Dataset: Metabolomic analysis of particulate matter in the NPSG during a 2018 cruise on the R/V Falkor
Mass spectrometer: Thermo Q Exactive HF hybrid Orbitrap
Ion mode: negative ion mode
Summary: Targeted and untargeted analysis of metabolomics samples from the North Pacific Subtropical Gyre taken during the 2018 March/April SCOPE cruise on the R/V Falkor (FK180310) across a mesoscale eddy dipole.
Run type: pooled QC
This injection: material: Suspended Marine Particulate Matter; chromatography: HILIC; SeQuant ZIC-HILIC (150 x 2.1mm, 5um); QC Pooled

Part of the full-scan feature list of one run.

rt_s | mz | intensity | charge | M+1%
993 | 97.065 | 7.8e4 | - | -
994 | 213.149 | 8.4e4 | - | -
995 | 135.982 | 9.8e4 | - | -
995 | 174.940 | 9.5e4 | - | -
996 | 173.104 | 3.0e5 | - | -
996 | 166.054 | 1.0e5 | - | -
996 | 171.138 | 9.8e4 | - | -
998 | 61.027 | 2.5e5 | - | -
998 | 227.332 | 1.2e5 | - | -
999 | 158.008 | 7.7e4 | - | -
1000 | 206.952 | 2.6e5 | - | -
1000 | 98.966 | 1.8e5 | - | -
1002 | 61.003 | 1.8e5 | - | -
1003 | 171.067 | 3.3e5 | - | -
1003 | 115.075 | 3.3e5 | - | -
1003 | 108.019 | 2.2e5 | - | -
1003 | 187.062 | 1.5e5 | - | -
1003 | 113.035 | 1.4e5 | - | -
1003 | 172.062 | 1.2e5 | - | -
1003 | 185.082 | 9.7e4 | - | -
1004 | 96.969 | 4.6e5 | - | -
1004 | 98.965 | 2.2e5 | - | -
1004 | 190.073 | 1.5e5 | - | -
1004 | 129.018 | 9.9e4 | - | -
1004 | 173.082 | 9.6e4 | - | -
1004 | 146.035 | 9.1e4 | - | -
1005 | 227.329 | 1.9e5 | - | -
1005 | 143.070 | 1.2e5 | - | -
1006 | 61.115 | 6.5e5 | - | -
1006 | 60.870 | 6.2e5 | - | -
1006 | 131.082 | 1.5e5 | - | -
1006 | 85.028 | 1.2e5 | - | -
1007 | 96.911 | 1.6e5 | - | -
1007 | 94.913 | 1.6e5 | - | -
1007 | 118.040 | 4.3e5 | - | -
1007 | 202.073 | 1.4e5 | - | -
1007 | 201.077 | 1.3e5 | - | -
1007 | 84.008 | 1.1e5 | - | -
1008 | 150.959 | 1.5e5 | - | -
1009 | 156.942 | 6.9e5 | - | -
1009 | 98.955 | 4.6e5 | - | -
1009 | 198.956 | 1.6e5 | - | -
1011 | 277.130 | 1.2e5 | - | -
1011 | 157.015 | 1.2e5 | - | -
1011 | 125.899 | 1.0e5 | - | -
1012 | 61.036 | 2.1e5 | - | -
1012 | 61.009 | 1.6e5 | - | -
1012 | 135.982 | 8.9e4 | - | -
1015 | 66.009 | 3.6e5 | - | -
1015 | 149.046 | 1.8e5 | - | -
1015 | 99.019 | 1.7e5 | - | -
1015 | 111.019 | 1.6e5 | - | -
1015 | 152.046 | 1.6e5 | - | -
1015 | 146.035 | 1.2e5 | - | -
1015 | 134.960 | 1.1e5 | - | -
1015 | 117.018 | 7.9e4 | - | -
1018 | 65.013 | 4.5e5 | - | -
1019 | 166.054 | 1.1e5 | - | -
1019 | 89.013 | 1.0e5 | - | -
1020 | 130.040 | 3.5e5 | - | -
1021 | 90.009 | 2.1e5 | - | -
1021 | 119.024 | 1.4e5 | - | -
1021 | 191.056 | 7.9e4 | - | -
1022 | 202.073 | 1.4e5 | - | -
1022 | 216.089 | 9.4e4 | - | -
1023 | 61.009 | 1.3e5 | - | -
1023 | 96.008 | 1.1e5 | - | -
1023 | 92.959 | 1.0e5 | - | -
1023 | 125.899 | 8.6e4 | - | -
1023 | 87.019 | 7.9e4 | - | -
1024 | 133.059 | 1.1e5 | - | -
1024 | 185.082 | 1.0e5 | - | -
1024 | 96.976 | 7.4e4 | - | -
1025 | 346.872 | 1.2e5 | - | -
1026 | 60.870 | 5.7e5 | - | -
1027 | 68.013 | 6.4e5 | - | -
1027 | 145.051 | 6.2e5 | - | -
1027 | 60.957 | 2.7e5 | - | -
1027 | 75.008 | 1.7e5 | - | -
1027 | 173.082 | 1.1e5 | - | -
1027 | 190.073 | 1.0e5 | - | -
1028 | 107.024 | 3.4e5 | - | -
1028 | 123.019 | 1.3e5 | - | -
1028 | 61.005 | 1.3e5 | - | -
1028 | 129.091 | 1.0e5 | - | -
1028 | 164.046 | 9.9e4 | - | -
1028 | 178.062 | 8.4e4 | - | -
1028 | 123.901 | 2.6e5 | - | -
1031 | 192.972 | 1.8e5 | - | -
1031 | 85.028 | 9.1e4 | - | -
1032 | 137.940 | 9.3e4 | - | -
1033 | 61.009 | 1.7e5 | - | -
1033 | 203.093 | 1.1e5 | - | -
1034 | 122.035 | 4.8e5 | - | -
1034 | 136.051 | 4.5e5 | - | -
1034 | 152.046 | 1.7e5 | - | -
1034 | 216.089 | 1.4e5 | - | -
1035 | 134.071 | 1.4e5 | - | -
1035 | 100.039 | 1.1e5 | - | -
1036 | 60.974 | 1.6e5 | - | -
1036 | 174.940 | 1.1e5 | - | -
1037 | 95.979 | 1.4e5 | - | -
1037 | 142.962 | 7.6e4 | - | -
1038 | 69.008 | 1.3e5 | - | -
1038 | 123.019 | 1.1e5 | - | -
1038 | 166.061 | 1.1e5 | - | -
1038 | 108.056 | 1.1e5 | - | -
1038 | 219.088 | 1.0e5 | - | -
1039 | 150.959 | 1.3e5 | - | -
1039 | 89.023 | 8.8e4 | - | -
1039 | 89.013 | 1.0e5 | - | -
1040 | 122.035 | 4.4e5 | - | -
1043 | 65.013 | 4.8e5 | - | -
1043 | 129.018 | 1.0e5 | - | -
1043 | 113.035 | 8.8e4 | - | -
1043 | 125.899 | 8.7e4 | - | -
1044 | 135.982 | 1.2e5 | - | -
1044 | 238.892 | 1.1e5 | - | -
1045 | 98.966 | 1.6e5 | - | -
1046 | 161.081 | 1.5e5 | - | -
1046 | 249.970 | 1.4e5 | - | -
1046 | 216.089 | 1.4e5 | - | -
1046 | 134.960 | 1.4e5 | - | -
1047 | 190.073 | 1.0e5 | - | -
1048 | 227.325 | 1.9e5 | - | -
1048 | 60.974 | 1.7e5 | - | -
1048 | 92.959 | 9.8e4 | - | -
1049 | 89.023 | 1.0e5 | - | -
1050 | 61.004 | 2.0e5 | - | -
1050 | 61.002 | 5.0e5 | - | -
1050 | 164.046 | 1.8e5 | - | -
1050 | 116.024 | 1.6e5 | - | -
1050 | 94.963 | 1.3e5 | - | -
1050 | 98.955 | 9.7e4 | - | -
1050 | 135.055 | 8.4e4 | - | -
1051 | 96.911 | 1.5e5 | - | -
1052 | 61.036 | 1.8e5 | - | -
1053 | 61.027 | 2.7e5 | - | -
1053 | 166.054 | 1.1e5 | - | -
1053 | 151.050 | 7.7e4 | - | -
1054 | 84.008 | 1.3e5 | - | -
1054 | 157.015 | 1.1e5 | - | -
1055 | 191.057 | 9.6e4 | - | -
1055 | 142.962 | 9.6e4 | - | -
1056 | 202.073 | 1.4e5 | - | -
1056 | 69.008 | 1.3e5 | - | -
1056 | 150.030 | 1.0e5 | - | -
1057 | 80.916 | 2.1e5 | - | -
1057 | 105.959 | 1.4e5 | - | -
1057 | 96.008 | 1.2e5 | - | -
1057 | 123.019 | 1.0e5 | - | -
1058 | 162.067 | 2.7e5 | - | -
1058 | 172.062 | 2.0e5 | - | -
1058 | 94.913 | 1.8e5 | - | -
1058 | 174.940 | 1.2e5 | - | -
1058 | 213.149 | 1.2e5 | - | -
1059 | 60.870 | 5.1e5 | - | -
1059 | 227.327 | 1.9e5 | - | -
1059 | 96.056 | 1.1e5 | - | -
1059 | 140.046 | 1.1e5 | - | -
1059 | 87.019 | 1.0e5 | - | -
1059 | 110.024 | 8.5e4 | - | -
1060 | 60.974 | 1.9e5 | - | -
1060 | 174.974 | 7.8e4 | - | -
1061 | 125.899 | 7.8e4 | - | -
1061 | 190.073 | 1.2e5 | - | -
1062 | 61.017 | 5.2e5 | - | -
1062 | 100.039 | 1.3e5 | - | -
1063 | 60.967 | 6.6e5 | - | -
1063 | 228.089 | 1.1e5 | - | -
1064 | 131.035 | 5.8e5 | - | -
1064 | 108.019 | 4.0e5 | - | -
1064 | 90.009 | 3.0e5 | - | -
1064 | 97.040 | 2.3e5 | - | -
1064 | 127.050 | 1.3e5 | - | -
1064 | 243.124 | 8.4e4 | - | -
1066 | 61.114 | 6.2e5 | - | -
1066 | 60.870 | 6.0e5 | - | -
1066 | 89.013 | 1.2e5 | - | -
1066 | 143.070 | 1.0e5 | - | -
1066 | 183.067 | 9.4e4 | - | -
1067 | 116.024 | 1.9e5 | - | -
1067 | 216.089 | 1.2e5 | - | -
1067 | 108.056 | 1.1e5 | - | -
1067 | 188.057 | 9.7e4 | - | -
1067 | 210.078 | 8.2e4 | - | -
1068 | 137.940 | 1.2e5 | - | -
1069 | 166.054 | 1.1e5 | - | -
1069 | 84.008 | 9.2e4 | - | -
1070 | 191.975 | 1.9e5 | - | -
1070 | 256.947 | 1.3e5 | - | -
1070 | 129.091 | 1.2e5 | - | -
1071 | 157.123 | 2.5e5 | - | -
1071 | 60.957 | 2.1e5 | - | -
1071 | 94.963 | 1.0e5 | - | -
1072 | 60.870 | 4.8e5 | - | -
1072 | 127.039 | 1.3e5 | - | -
1072 | 138.030 | 1.2e5 | - | -
1072 | 108.039 | 1.0e5 | - | -
1072 | 98.966 | 1.8e5 | - | -
